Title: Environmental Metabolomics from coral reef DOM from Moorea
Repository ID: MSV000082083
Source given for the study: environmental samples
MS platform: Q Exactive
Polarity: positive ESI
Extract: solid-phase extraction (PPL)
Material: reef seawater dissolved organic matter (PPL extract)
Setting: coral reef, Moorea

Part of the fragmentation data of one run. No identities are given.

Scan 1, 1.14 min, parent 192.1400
192.1382:5 119.9937:100 88.0216:11

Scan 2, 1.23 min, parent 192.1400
119.9937:100 88.0216:11

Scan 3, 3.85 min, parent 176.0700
176.0709:57 133.0285:18 88.0217:100

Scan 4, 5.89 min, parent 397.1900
380.1810:45 379.3145:100 379.1810:61 362.1689:52 361.1664:56 333.1697:49 319.1546:55 315.1591:53 315.1228:39 301.1438:82 287.1281:54 283.1328:41 273.1438:39 273.1170:39 259.1330:55 245.1169:48 241.1225:50 231.1020:41 229.1225:40 215.1077:42 213.1282:43 203.1074:43 189.0912:40 175.1117:40 173.0963:56 171.1168:47 161.0961:41 149.0963:41 147.0809:55 145.1012:41 135.0805:40 133.1017:42 123.0807:46 111.0444:42 109.0649:53 107.0856:44

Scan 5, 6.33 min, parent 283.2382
283.2379:100 265.2270:4 265.1432:5 251.1268:5 247.1329:3 237.1099:3 233.1171:4 223.1305:3 223.0956:3 219.1378:5 205.1226:6 205.0862:4 191.1071:6 191.0708:4 187.1120:5 183.0956:4 177.0910:5 173.0962:3 163.1123:4 163.0757:5 159.1170:4 149.0962:4 145.1014:5 135.0804:4 133.1014:4 131.0855:4 123.0807:4 121.1014:4 119.0856:4 107.0856:5 105.0702:5 97.0647:3 95.0856:3 93.0702:5 81.0702:4 79.0544:3

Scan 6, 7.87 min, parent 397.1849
397.1835:100 379.3045:6 379.1789:4 255.1396:4 251.1261:12 199.1124:4 187.1116:4 175.1124:5 171.1174:4 169.0477:5 161.0962:5 159.1173:4 157.1017:5 151.0757:4 147.1169:4 147.0808:5 145.1016:5 142.9388:5 137.0964:5 135.0805:4 133.1016:6 123.0807:6 121.1011:6 121.0649:4 119.0859:7 111.0441:5 109.0648:8 107.0859:7 105.0701:5 97.0649:4 95.0857:5 95.0494:6 93.0700:6 83.0857:4 83.0493:4 81.0703:6

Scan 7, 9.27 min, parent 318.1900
132.1020:7 113.0598:100 88.0758:11

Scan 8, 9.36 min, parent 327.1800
327.1781:39 174.9925:15 98.9843:100

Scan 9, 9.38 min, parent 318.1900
132.1020:11 113.0598:100 88.0758:18

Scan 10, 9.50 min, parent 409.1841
409.1815:100 243.2112:20 242.1834:17 223.1124:15 187.1117:14 181.0863:20 173.1324:16 171.1167:15 163.0756:18 161.1326:16 161.0967:34 159.1172:22 157.1013:26 153.1393:15 149.0963:19 147.1171:21 145.1014:22 143.1073:24 139.1117:15 135.0804:28 133.1016:29 123.0806:16 121.1010:26 119.0855:24 111.0807:19 109.1014:23 109.0648:20 107.0858:29 105.0698:20 101.0596:14 99.0442:26 95.0856:34 93.0700:32 88.0217:30 83.0856:15 81.0701:32
